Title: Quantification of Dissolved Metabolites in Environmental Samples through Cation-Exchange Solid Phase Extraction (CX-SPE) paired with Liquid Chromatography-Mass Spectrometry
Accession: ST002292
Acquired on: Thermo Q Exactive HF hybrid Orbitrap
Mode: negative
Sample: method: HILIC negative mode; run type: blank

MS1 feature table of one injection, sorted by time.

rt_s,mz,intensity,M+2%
1019,61.001,2.3e5,-
1019,217.977,5.1e4,-
1021,111.008,7.2e4,-
1022,183.988,2.5e5,-
1022,61.027,6.1e4,-
1022,93.028,4.4e4,-
1022,178.073,4.2e4,-
1023,200.986,1.3e5,-
1026,96.976,3.4e5,-
1028,144.975,1.4e5,-
1028,258.922,6.4e4,-
1028,360.889,4.7e4,-
1029,218.068,5.3e4,-
1029,194.502,4.9e4,-
1029,181.073,4.2e4,-
1030,95.024,3.6e5,-
1030,144.056,2.2e5,-
1030,110.043,1.3e5,-
1030,200.058,1.0e5,-
1030,109.941,1.0e5,-
1030,159.031,8.6e4,-
1030,117.020,8.6e4,-
1030,176.083,8.6e4,-
1030,242.105,6.7e4,-
1030,226.074,6.7e4,-
1030,255.101,6.1e4,-
1030,241.085,6.0e4,-
1030,218.105,5.7e4,-
1030,119.035,4.7e4,-
1030,253.085,4.7e4,-
1030,230.069,4.3e4,-
1030,190.062,4.2e4,-
1033,320.896,7.6e4,-
1034,197.083,4.4e4,-
1035,61.996,2.7e5,-
1035,61.027,4.9e4,-
1036,61.017,1.2e5,-
1036,111.937,4.5e4,-
1036,212.018,4.4e4,-
1036,192.911,4.2e4,-
1038,139.006,6.8e4,-
1038,232.084,5.8e4,-
1040,61.002,1.0e5,-
1042,212.132,5.4e4,-
1043,61.115,1.5e5,-
1043,61.027,6.2e4,-
1043,227.577,4.6e4,-
1044,215.999,9.1e4,-
1045,86.024,3.2e5,-
1045,137.035,1.7e5,-
1045,76.003,7.4e4,-
1045,233.002,4.5e4,-
1046,184.984,5.2e4,-
1046,220.936,5.1e4,-
1046,73.016,4.5e4,-
1046,160.070,4.4e4,-
1047,217.977,6.0e4,-
1049,61.002,1.4e5,-
1050,219.506,1.4e5,-
1050,220.003,6.6e4,-
1050,221.972,5.6e4,-
1051,209.009,2.3e5,-
1052,165.019,1.8e5,-
1054,196.506,8.7e4,-
1054,136.948,4.8e4,-
1056,114.935,8.7e4,-
1056,61.027,4.6e4,-
1065,61.017,9.2e4,-
1067,125.899,8.1e4,-
1069,61.036,5.8e4,-
1069,61.027,5.7e4,-
1072,61.017,1.3e5,-
1072,213.005,9.1e4,-
1072,137.054,4.2e4,-
1073,111.055,2.5e5,-
1073,214.081,1.4e5,-
1073,119.035,4.4e4,-
1073,218.105,4.3e4,-
1073,126.066,4.2e4,-
1075,189.497,5.0e4,-
1076,120.019,1.1e5,-
1076,139.006,8.2e4,-
1076,187.081,4.2e4,-
1079,101.060,3.0e5,-
1079,188.994,9.9e4,-
1080,212.019,4.6e4,-
1083,61.001,1.8e5,-
1088,61.027,4.6e4,-
1089,116.959,6.7e4,-
1090,217.977,4.5e4,-
1091,96.976,3.3e5,-
1097,164.057,4.5e4,-
1097,186.067,4.2e4,-
1099,225.994,7.7e4,-
1100,214.081,1.2e5,-
1100,210.989,1.0e5,-
1106,96.976,3.3e5,-
1110,196.976,2.0e5,-
1111,157.012,4.9e4,-
1114,223.074,4.5e4,-
1116,190.002,6.3e4,-
1117,160.070,5.1e4,-
1118,114.935,8.6e4,-
1118,110.071,4.9e4,-
1120,155.036,7.0e4,-
1120,109.003,4.5e4,-
1120,206.068,4.3e4,-
1120,118.004,4.1e4,-
1121,227.574,4.5e4,-
1123,61.027,4.5e4,-
1130,116.928,2.7e5,-
1130,61.017,1.1e5,-
1132,125.899,7.2e4,-
1132,61.027,5.8e4,-
1132,212.018,4.4e4,-
1132,227.577,4.3e4,-
1133,121.040,3.1e5,-
1133,117.020,9.0e4,-
1135,61.026,4.8e4,-
1135,189.041,4.7e4,-
1135,61.004,4.6e4,-
1137,96.976,3.7e5,-
1137,211.997,1.3e5,-
1137,61.003,4.7e4,-
1138,200.986,5.6e4,-
1140,270.993,1.6e5,-
1141,112.996,1.2e5,-
1141,227.002,6.3e4,-
1141,126.934,5.4e4,-
1143,225.004,7.4e4,-
1143,226.000,5.6e4,-
1147,114.935,8.6e4,-
1147,61.017,8.2e4,-
1147,312.012,6.6e4,-
1154,61.027,4.2e4,-
1154,82.960,4.2e4,-
1154,129.045,4.1e4,-
1155,111.055,3.1e5,-
1155,216.089,1.7e5,-
1155,172.071,5.2e4,-
1155,218.105,5.2e4,-
1155,158.055,4.9e4,-
1155,109.003,4.4e4,-
1155,188.083,4.2e4,-
1155,164.057,4.2e4,-
1156,253.085,4.6e4,-
1157,205.997,2.2e5,-
1157,187.073,4.6e4,-
1158,102.055,5.3e4,-
1159,210.079,1.5e5,-
1159,237.090,7.0e4,-
1159,84.044,5.2e4,-
1160,141.001,8.3e4,-
1163,114.935,6.9e4,-
1163,155.946,5.3e4,-
1164,347.887,4.2e4,-
1165,101.060,3.0e5,-
1165,227.573,4.4e4,-
1165,212.018,4.4e4,-
1167,212.132,5.0e4,-
1169,117.020,1.0e5,-
1169,110.071,4.6e4,-
1169,227.105,4.4e4,-
1169,144.020,4.3e4,-
1171,96.976,3.3e5,-
1171,61.027,5.0e4,-
1171,223.997,4.2e4,-
1172,225.004,8.0e4,-
1172,96.019,4.9e4,-
1172,163.070,4.7e4,-
1173,125.899,5.3e4,-
1176,61.001,2.5e5,-
1176,61.017,1.3e5,-
1177,244.977,1.2e5,-
1177,99.989,4.5e4,-
1178,146.046,4.3e4,-
1180,191.999,5.8e4,-
1180,118.004,4.3e4,-
1180,92.013,4.3e4,-
1180,221.068,4.2e4,-
1181,169.052,8.1e4,-
1181,114.935,7.3e4,-
1182,61.027,4.5e4,-
1186,182.994,2.1e5,-
1186,114.935,7.2e4,-
1187,181.986,8.8e4,-
1187,155.988,5.5e4,-
1188,205.987,3.3e5,-
1188,215.980,6.4e4,-
1189,168.492,8.1e4,-
1189,341.941,5.6e4,-
1189,66.017,5.2e4,-
1190,167.988,1.9e5,-
1190,61.115,1.8e5,-
1190,288.959,7.3e4,-
1190,454.950,6.8e4,-
1190,432.968,6.4e4,-
1190,61.010,4.5e4,-
1191,117.020,9.1e4,-
1191,162.078,8.6e4,-
